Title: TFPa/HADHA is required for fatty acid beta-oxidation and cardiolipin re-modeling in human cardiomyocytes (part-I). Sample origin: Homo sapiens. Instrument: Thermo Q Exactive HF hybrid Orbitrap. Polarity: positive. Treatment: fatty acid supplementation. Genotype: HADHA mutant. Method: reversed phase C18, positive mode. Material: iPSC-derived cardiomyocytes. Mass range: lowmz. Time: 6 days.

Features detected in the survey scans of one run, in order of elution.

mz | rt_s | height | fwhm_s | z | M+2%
774.092 | 358 | 3.2e5 | 2 | - | -
750.540 | 358 | 9.9e5 | 3 | - | -
214.074 | 358 | 3.2e5 | 4 | - | -
170.096 | 358 | 3.2e5 | 4 | - | -
301.141 | 359 | 9.3e5 | 4 | 1 | -
798.092 | 359 | 2.7e5 | 2 | - | -
833.650 | 359 | 1.1e6 | 4 | 1 | -
807.636 | 359 | 2.5e5 | 8 | - | -
413.266 | 359 | 2.3e5 | 4 | - | -
878.584 | 360 | 4.4e5 | 3 | - | -
202.914 | 360 | 2.6e5 | 3 | - | -
826.571 | 361 | 5.5e5 | 3 | - | -
125.000 | 361 | 3.7e5 | 4 | - | -
811.100 | 362 | 2.0e6 | 3 | 1 | -
184.073 | 362 | 1.8e6 | 8 | - | -
816.381 | 362 | 1.1e6 | 4 | - | -
781.597 | 362 | 8.0e5 | 3 | - | -
820.595 | 362 | 7.2e5 | 2 | - | -
734.602 | 362 | 7.0e5 | 2 | - | -
789.022 | 362 | 4.6e5 | 4 | - | -
1193.410 | 362 | 4.5e5 | 2 | 2 | -
159.030 | 362 | 5.6e5 | 3 | - | -
795.747 | 362 | 3.6e5 | 3 | - | -
794.730 | 363 | 5.8e5 | 3 | - | -
819.593 | 363 | 1.9e6 | 5 | - | -
638.655 | 363 | 1.5e6 | 3 | 1 | -
740.559 | 363 | 1.3e6 | 3 | 1 | -
844.607 | 363 | 1.3e6 | 4 | 1 | -
837.617 | 363 | 1.0e6 | 9 | - | -
203.654 | 363 | 8.8e5 | 3 | - | -
762.246 | 363 | 6.8e5 | 4 | - | -
782.574 | 363 | 6.2e5 | 2 | - | -
652.672 | 363 | 5.7e5 | 3 | 1 | -
203.905 | 363 | 4.2e5 | 3 | - | -
832.652 | 363 | 3.5e5 | 6 | - | -
558.510 | 363 | 2.1e5 | 3 | - | -
596.609 | 363 | 1.9e5 | 3 | - | -
192.639 | 364 | 8.8e5 | 4 | - | -
766.573 | 364 | 8.6e5 | 4 | 1 | -
192.644 | 364 | 5.7e5 | 4 | - | -
203.660 | 364 | 5.1e5 | 3 | - | -
304.206 | 364 | 4.6e5 | 4 | - | -
192.890 | 364 | 4.6e5 | 4 | - | -
734.569 | 364 | 4.5e5 | 2 | - | -
823.603 | 364 | 2.7e5 | 3 | - | -
203.911 | 364 | 2.6e5 | 2 | - | -
864.648 | 364 | 1.8e6 | 5 | 1 | -
629.549 | 365 | 4.6e5 | 4 | - | -
198.177 | 365 | 2.9e5 | 5 | - | -
214.101 | 365 | 7.6e5 | 4 | - | -
716.558 | 365 | 7.3e5 | 5 | 1 | -
760.622 | 365 | 3.2e5 | 4 | - | -
214.071 | 365 | 2.6e5 | 2 | - | -
210.313 | 365 | 1.8e5 | 5 | - | -
1072.307 | 366 | 9.1e5 | 4 | - | -
1073.309 | 366 | 1.0e6 | 4 | 1 | 65
836.614 | 367 | 2.2e6 | 8 | - | -
776.616 | 367 | 1.3e6 | 6 | 1 | -
584.525 | 367 | 1.1e6 | 8 | 1 | 7
663.453 | 367 | 5.6e5 | 4 | 1 | -
815.543 | 367 | 4.3e5 | 4 | - | -
617.513 | 367 | 2.6e5 | 2 | - | -
834.654 | 367 | 2.1e5 | 1 | - | -
804.590 | 367 | 2.1e5 | 1 | - | -
857.675 | 367 | 2.1e5 | 4 | - | -
662.568 | 367 | 6.7e5 | 7 | 1 | -
655.470 | 367 | 2.4e5 | 2 | - | -
639.496 | 368 | 2.1e6 | 3 | 1 | 11
761.652 | 368 | 9.1e5 | 6 | - | -
820.621 | 368 | 8.3e5 | 3 | 1 | -
589.480 | 368 | 4.5e5 | 6 | - | -
837.685 | 368 | 3.8e5 | 6 | 1 | -
524.540 | 368 | 1.9e5 | 3 | - | -
533.443 | 368 | 1.8e5 | 3 | - | -
419.315 | 368 | 1.7e5 | 3 | - | -
840.574 | 368 | 1.6e5 | 4 | - | -
742.536 | 368 | 1.7e6 | 4 | 1 | 12
579.535 | 368 | 2.0e5 | 4 | - | -
214.033 | 368 | 1.8e5 | 3 | - | -
213.230 | 368 | 1.7e5 | 3 | - | -
764.517 | 369 | 3.1e5 | 3 | - | -
765.521 | 369 | 2.6e5 | 2 | - | -
687.202 | 369 | 2.1e5 | 4 | - | -
684.203 | 369 | 8.9e5 | 4 | 1 | 49
302.144 | 369 | 5.0e5 | 7 | - | -
323.197 | 369 | 2.2e5 | 6 | - | -
762.656 | 369 | 3.9e5 | 5 | 1 | -
414.270 | 369 | 2.0e5 | 5 | - | -
1154.075 | 370 | 1.2e6 | 3 | 1 | 33
236.168 | 370 | 9.1e5 | 26 | - | -
779.577 | 370 | 3.6e5 | 4 | - | -
846.636 | 370 | 3.3e5 | 3 | 1 | -
265.144 | 370 | 2.5e5 | 17 | - | -
493.408 | 370 | 2.5e5 | 3 | - | -
371.240 | 370 | 2.3e5 | 5 | - | -
130.163 | 370 | 2.2e5 | 3 | - | -
590.484 | 370 | 1.9e5 | 4 | - | -
665.511 | 370 | 1.4e6 | 4 | 1 | -
653.655 | 370 | 1.2e6 | 4 | 1 | 7
610.588 | 370 | 1.1e6 | 4 | 1 | -
890.663 | 370 | 5.7e5 | 7 | 1 | 14
667.671 | 370 | 5.7e5 | 4 | 1 | -
778.618 | 370 | 4.6e5 | 3 | 1 | -
688.587 | 370 | 3.9e5 | 4 | 1 | -
604.506 | 370 | 2.7e5 | 4 | 1 | -
158.154 | 370 | 2.1e5 | 7 | - | -
625.600 | 370 | 2.0e5 | 2 | - | -
681.485 | 370 | 2.0e5 | 4 | - | -
247.167 | 370 | 1.9e5 | 4 | - | -
415.211 | 370 | 1.6e5 | 4 | - | -
624.603 | 370 | 1.6e5 | 3 | - | -
804.634 | 370 | 1.6e5 | 4 | - | -
787.667 | 371 | 4.2e5 | 6 | - | -
350.254 | 371 | 3.0e5 | 20 | - | -
791.536 | 371 | 2.1e5 | 3 | - | -
863.632 | 371 | 1.9e5 | 2 | - | -
141.635 | 371 | 1.8e5 | 4 | - | -
756.634 | 371 | 3.6e5 | 4 | 1 | -
798.539 | 371 | 2.6e5 | 2 | - | -
664.457 | 372 | 2.4e5 | 5 | - | -
279.177 | 372 | 2.3e5 | 24 | - | -
575.550 | 372 | 1.7e5 | 3 | - | -
776.556 | 372 | 2.2e6 | 7 | - | -
214.102 | 372 | 8.3e5 | 10 | - | -
686.572 | 372 | 6.8e5 | 4 | 1 | -
716.559 | 372 | 6.7e5 | 4 | 1 | -
843.657 | 372 | 2.4e5 | 3 | - | -
338.342 | 372 | 1.8e5 | 2 | - | -
847.689 | 372 | 1.8e5 | 3 | - | -
339.289 | 372 | 1.7e5 | 3 | - | -
605.549 | 372 | 7.4e5 | 4 | 1 | -
279.152 | 372 | 4.9e5 | 6 | - | -
810.638 | 372 | 2.9e5 | 4 | - | -
279.141 | 372 | 2.8e5 | 25 | - | -
151.028 | 372 | 2.2e5 | 3 | - | -
735.573 | 372 | 1.9e5 | 5 | - | -
371.315 | 372 | 1.8e5 | 5 | - | -
802.632 | 373 | 5.4e5 | 14 | 1 | -
186.644 | 373 | 4.7e5 | 4 | - | -
186.890 | 373 | 3.1e5 | 4 | - | -
188.891 | 373 | 2.4e5 | 4 | - | -
226.216 | 373 | 2.0e5 | 2 | - | -
550.556 | 373 | 1.9e6 | 4 | 1 | -
186.639 | 373 | 7.3e5 | 4 | - | -
188.640 | 373 | 4.7e5 | 4 | - | -
393.290 | 373 | 3.3e5 | 18 | - | -
212.074 | 373 | 3.1e5 | 29 | - | -
188.645 | 373 | 3.0e5 | 4 | - | -
121.028 | 373 | 2.6e5 | 18 | - | -
186.895 | 373 | 2.1e5 | 4 | - | -
680.480 | 373 | 2.1e5 | 6 | - | -
784.585 | 374 | 1.1e6 | 4 | 1 | -
773.654 | 375 | 2.0e6 | 3 | 1 | 12
777.560 | 375 | 1.0e6 | 7 | - | -
774.593 | 375 | 7.4e5 | 4 | 1 | -
532.439 | 375 | 3.7e5 | 17 | - | -
821.651 | 375 | 2.9e5 | 4 | - | -
313.274 | 375 | 2.7e5 | 3 | - | -
795.570 | 375 | 2.5e5 | 5 | - | -
805.679 | 375 | 9.9e5 | 3 | 1 | -
822.600 | 375 | 4.2e5 | 3 | 1 | 24
337.274 | 375 | 2.0e5 | 3 | - | -
790.530 | 375 | 3.3e5 | 8 | 1 | -
575.503 | 375 | 2.9e5 | 3 | 1 | -
279.145 | 375 | 2.5e5 | 15 | - | -
827.662 | 375 | 1.8e5 | 2 | - | -
638.573 | 376 | 8.5e5 | 4 | 1 | 7
853.677 | 376 | 7.7e5 | 4 | 1 | 18
592.566 | 376 | 6.0e5 | 4 | 1 | -
129.102 | 376 | 5.7e5 | 22 | - | -
794.566 | 376 | 5.0e5 | 7 | - | -
783.602 | 376 | 3.0e5 | 4 | - | -
614.548 | 376 | 2.9e5 | 4 | 1 | -
631.470 | 376 | 2.8e5 | 4 | 1 | -
863.633 | 376 | 2.2e5 | 4 | - | -
464.373 | 376 | 2.2e5 | 9 | 1 | -
574.556 | 376 | 2.1e5 | 3 | - | -
694.635 | 376 | 2.1e5 | 4 | 1 | -
680.619 | 376 | 1.8e5 | 3 | - | -
768.588 | 376 | 3.8e5 | 4 | 1 | -
196.159 | 376 | 1.6e5 | 4 | - | -
214.105 | 377 | 3.5e5 | 28 | - | -
214.071 | 377 | 2.4e5 | 4 | - | -
799.638 | 377 | 1.4e6 | 4 | 1 | -
156.113 | 377 | 1.2e6 | 16 | - | -
820.619 | 377 | 4.0e5 | 4 | 1 | -
371.240 | 377 | 3.1e5 | 6 | - | -
750.558 | 377 | 2.6e5 | 8 | - | -
130.163 | 377 | 2.1e5 | 8 | - | -
211.194 | 377 | 1.8e5 | 4 | - | -
888.645 | 377 | 1.6e5 | 5 | 1 | -
135.084 | 378 | 5.3e5 | 11 | - | -
825.557 | 378 | 2.5e5 | 9 | - | -
846.634 | 378 | 1.8e5 | 3 | - | -
663.567 | 378 | 1.7e5 | 4 | - | -
436.342 | 379 | 1.4e6 | 18 | - | -
794.603 | 379 | 9.8e5 | 5 | 1 | -
664.589 | 379 | 5.4e5 | 5 | 1 | -
381.283 | 379 | 4.9e5 | 11 | - | -
657.485 | 379 | 2.8e5 | 3 | 1 | -
